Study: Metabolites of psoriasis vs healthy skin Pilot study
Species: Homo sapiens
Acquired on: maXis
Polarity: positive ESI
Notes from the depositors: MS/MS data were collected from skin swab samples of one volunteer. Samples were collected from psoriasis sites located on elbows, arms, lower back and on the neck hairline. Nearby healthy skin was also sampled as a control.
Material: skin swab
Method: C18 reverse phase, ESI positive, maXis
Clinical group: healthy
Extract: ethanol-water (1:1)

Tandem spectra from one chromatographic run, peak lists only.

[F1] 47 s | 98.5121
major [50-100%]	98.5110
moderate [10-50%]	90.5230

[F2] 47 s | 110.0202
major [50-100%]	87.0049 / 91.8956 / 96.0096 / 110.0225
moderate [10-50%]	77.9986 / 88.0062 / 89.0086 / 98.0105 / 99.0137 / 108.1042

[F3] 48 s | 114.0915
major [50-100%]	114.0914
moderate [10-50%]	100.6954

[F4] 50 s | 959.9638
major [50-100%]	147.9997 / 158.9625 / 187.0402 / 451.9883 / 571.9475 / 728.7870 / 816.9220 / 843.2737 / 933.7108 / 957.9885

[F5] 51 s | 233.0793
major [50-100%]	151.0798 / 193.0480 / 233.0789
moderate [10-50%]	95.0515 / 153.0950 / 189.0193 / 197.0508 / 215.1257 / 217.1042 / 228.2905

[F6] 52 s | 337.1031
major [50-100%]	140.0535 / 248.9746 / 300.1509 / 337.1059
moderate [10-50%]	99.1157 / 183.0972 / 191.9688 / 241.1450 / 309.1059 / 313.1489

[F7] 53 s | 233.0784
major [50-100%]	233.0745
moderate [10-50%]	101.0527 / 127.0741 / 173.0859 / 196.9893 / 197.0759 / 199.0959 / 201.9278 / 211.9447 / 216.0918

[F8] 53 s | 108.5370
major [50-100%]	98.5113
moderate [10-50%]	87.0057 / 90.9528 / 96.0113
minor [0-10%]	99.7838 / 100.4103

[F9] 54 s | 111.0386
major [50-100%]	87.0033 / 99.0137 / 108.0255
moderate [10-50%]	83.0591 / 88.0285 / 91.0248 / 96.0054 / 97.0386

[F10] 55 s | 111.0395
major [50-100%]	87.0036 / 94.0732 / 96.0091 / 99.0133

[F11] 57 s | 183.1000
major [50-100%]	159.9697 / 183.1002
moderate [10-50%]	97.9671 / 117.9485 / 131.9712 / 141.9592 / 160.0294 / 160.9685 / 160.9929 / 177.9790

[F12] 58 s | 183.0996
major [50-100%]	159.9683 / 183.1010
moderate [10-50%]	131.9736 / 141.9597 / 153.0579 / 160.0042 / 165.0909 / 165.9681 / 167.0712 / 177.9808

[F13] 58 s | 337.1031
major [50-100%]	337.1019
moderate [10-50%]	101.0586 / 171.0596 / 207.0959 / 225.1025 / 276.1756 / 301.8405 / 332.8501

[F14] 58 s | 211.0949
major [50-100%]	149.0602 / 193.1631 / 195.1297
moderate [10-50%]	93.0655 / 105.0319 / 124.0357 / 155.0615 / 175.0923 / 193.1244 / 193.9430

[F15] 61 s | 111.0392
major [50-100%]	88.0247 / 96.0093 / 111.0402
moderate [10-50%]	99.0127

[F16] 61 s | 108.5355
major [50-100%]	98.5134
moderate [10-50%]	87.0056 / 90.9490 / 97.5155 / 99.5019

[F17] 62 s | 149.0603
major [50-100%]	149.0579
moderate [10-50%]	113.9669 / 114.0772 / 130.9691

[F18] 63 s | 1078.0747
major [50-100%]	157.0827
moderate [10-50%]	155.0640 / 425.9138 / 438.9435 / 496.9888 / 634.0700 / 764.8514 / 770.8172 / 947.1096 / 971.4483

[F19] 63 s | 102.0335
major [50-100%]	79.0184 / 88.0245 / 97.0278

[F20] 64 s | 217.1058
major [50-100%]	131.0852 / 151.9361 / 183.1041 / 191.0525 / 201.0275 / 201.1459 / 217.1037
moderate [10-50%]	131.9675 / 157.0831 / 181.1226

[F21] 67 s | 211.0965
major [50-100%]	149.0588 / 150.0648 / 195.1265 / 211.0945
moderate [10-50%]	125.9872 / 133.1049 / 135.1170 / 167.1406 / 180.1794 / 192.1228

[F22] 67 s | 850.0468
major [50-100%]	807.9961
moderate [10-50%]	248.9115 / 256.9640 / 259.9907 / 324.9619 / 328.9627 / 506.7417 / 570.7542 / 635.9534 / 655.9761

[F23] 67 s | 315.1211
major [50-100%]	148.9758 / 149.0565
moderate [10-50%]	116.0690 / 150.0575 / 197.0226 / 232.0663 / 297.1856

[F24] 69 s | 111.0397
major [50-100%]	88.0247 / 94.0288 / 95.0145 / 96.0082 / 99.0102 / 99.0384

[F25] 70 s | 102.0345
major [50-100%]	79.0149 / 85.0621 / 88.0251 / 97.0286 / 100.0341
moderate [10-50%]	87.9968

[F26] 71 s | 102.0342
major [50-100%]	102.0704 / 102.0932

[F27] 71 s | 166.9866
major [50-100%]	139.9781
moderate [10-50%]	84.9586 / 98.9554 / 116.9703 / 121.0998 / 138.9896 / 145.0016 / 150.0162 / 151.0943 / 166.9842

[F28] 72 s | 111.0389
major [50-100%]	79.0202 / 88.0266 / 97.0327 / 99.0126 / 111.0409
moderate [10-50%]	87.0037 / 107.9573

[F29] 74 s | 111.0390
major [50-100%]	88.0212 / 97.0307
moderate [10-50%]	87.0017 / 88.1143 / 96.0112 / 103.1054 / 108.0193 / 111.0423

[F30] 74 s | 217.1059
major [50-100%]	99.0443 / 181.0824 / 217.1040
moderate [10-50%]	97.0954 / 111.0381 / 174.9793 / 183.1029 / 183.1374 / 199.0902 / 200.1575
